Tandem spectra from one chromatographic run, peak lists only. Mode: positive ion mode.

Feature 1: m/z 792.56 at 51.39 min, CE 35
243.21/3
279.28/3
291.43/6
335.35/3
351.18/3
353.24/12
369.48/2
383.55/2
405.12/5
405.72/4
423.25/19
433.78/2
442.95/2
451.59/2
475.56/2
507.49/4
554.31/2
581.43/7
599.24/7
609.12/2
666.98/2
696.87/2
721.31/4
739.26/10
742.89/3
756.73/10
757.45/100
775.35/15

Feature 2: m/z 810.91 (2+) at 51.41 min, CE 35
308.20/2
439.16/2
456.30/2
538.28/1
666.05/13
680.05/42
680.91/5
722.43/6
723.09/5
727.66/5
728.43/2
736.58/100
737.48/9
779.50/1
780.58/1
788.09/15
788.97/4
792.88/4
793.60/6
794.46/2
801.79/4
994.52/2
1065.48/5
1066.64/3
1164.55/14
1165.52/7
1221.58/7
1222.60/4

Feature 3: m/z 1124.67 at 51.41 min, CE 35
863.46/2
864.63/2
898.58/1
899.74/2
948.66/1
949.67/1
994.62/7
995.61/6
1037.63/3
1038.61/5
1062.69/2
1065.58/83
1066.64/100
1067.65/2
1095.61/2
1096.63/4
1105.65/22
1106.67/27

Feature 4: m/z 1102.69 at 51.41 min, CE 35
339.44/8
340.33/2
357.17/2
372.38/3
391.25/3
485.37/17
486.31/21
487.31/7
504.24/7
505.19/3
607.34/7
608.30/12
638.41/2
647.27/26
648.30/27
665.30/79
666.29/100
746.55/4
891.42/6
892.32/12
893.23/6
923.76/2
971.65/6
989.22/3
1043.85/4
1044.54/23
1083.89/6
1084.61/38

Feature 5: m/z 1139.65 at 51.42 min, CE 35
914.53/1
1010.54/4
1053.71/3
1081.57/100
1082.68/2
1111.64/3
1121.59/38

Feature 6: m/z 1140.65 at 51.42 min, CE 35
914.57/1
915.56/1
1010.53/3
1011.54/4
1053.65/2
1054.67/4
1081.62/93
1082.60/100
1083.55/2
1111.65/3
1112.74/3
1121.69/33
1122.67/42

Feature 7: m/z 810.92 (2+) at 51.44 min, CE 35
308.14/5
456.07/2
538.39/3
555.41/3
666.02/25
666.81/4
672.15/3
680.08/80
680.94/10
722.70/16
723.50/2
727.77/6
728.52/2
736.35/100
737.02/89
787.86/14
788.52/22
793.23/10
801.65/6
994.46/6
995.51/4
1065.47/12
1066.48/5
1164.58/25
1165.52/17
1221.57/11
1222.61/7
1359.73/2

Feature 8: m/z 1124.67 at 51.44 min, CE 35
863.52/3
864.68/2
881.62/1
898.59/2
899.66/2
948.62/1
949.77/1
994.65/7
995.62/7
1037.68/3
1038.67/4
1061.82/1
1062.71/2
1065.66/98
1066.66/100
1067.68/2
1095.63/3
1096.70/4
1105.69/23
1106.70/26

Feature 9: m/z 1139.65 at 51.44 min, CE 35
914.54/1
1010.66/4
1053.64/3
1081.61/100
1082.57/2
1111.77/3
1121.63/36

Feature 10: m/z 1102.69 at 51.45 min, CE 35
339.29/8
372.32/5
485.33/24
486.30/23
487.35/6
504.40/5
536.30/4
599.26/4
607.27/7
608.39/14
619.91/4
632.41/5
647.22/27
648.35/36
665.29/92
666.35/100
835.40/5
874.65/4
875.51/4
891.73/6
892.49/9
893.49/9
971.43/8
989.55/5
1043.53/5
1044.46/23
1074.65/4
1084.70/59

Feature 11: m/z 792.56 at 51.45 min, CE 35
281.04/1
321.43/3
335.25/6
353.19/12
369.49/2
377.39/1
387.49/5
405.35/8
423.31/10
479.43/1
507.65/3
508.72/1
511.43/1
519.36/1
581.54/3
586.05/3
597.73/2
599.35/4
652.82/3
653.43/1
665.56/2
721.58/1
738.10/1
739.36/9
757.28/100
757.95/2
774.43/7
775.31/6

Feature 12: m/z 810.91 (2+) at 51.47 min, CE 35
308.32/3
456.34/3
626.40/2
658.15/2
666.12/13
666.87/1
680.11/57
681.04/5
722.71/13
727.87/3
728.65/2
736.62/100
737.45/9
788.16/21
789.02/2
793.27/8
794.01/3
801.91/4
994.36/3
995.36/2
1065.52/7
1066.52/3
1136.64/1
1164.55/14
1165.59/10
1166.71/2
1221.57/7
1222.60/5

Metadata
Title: Comparison of leaf metabolites among spinach varieties 2
Accession: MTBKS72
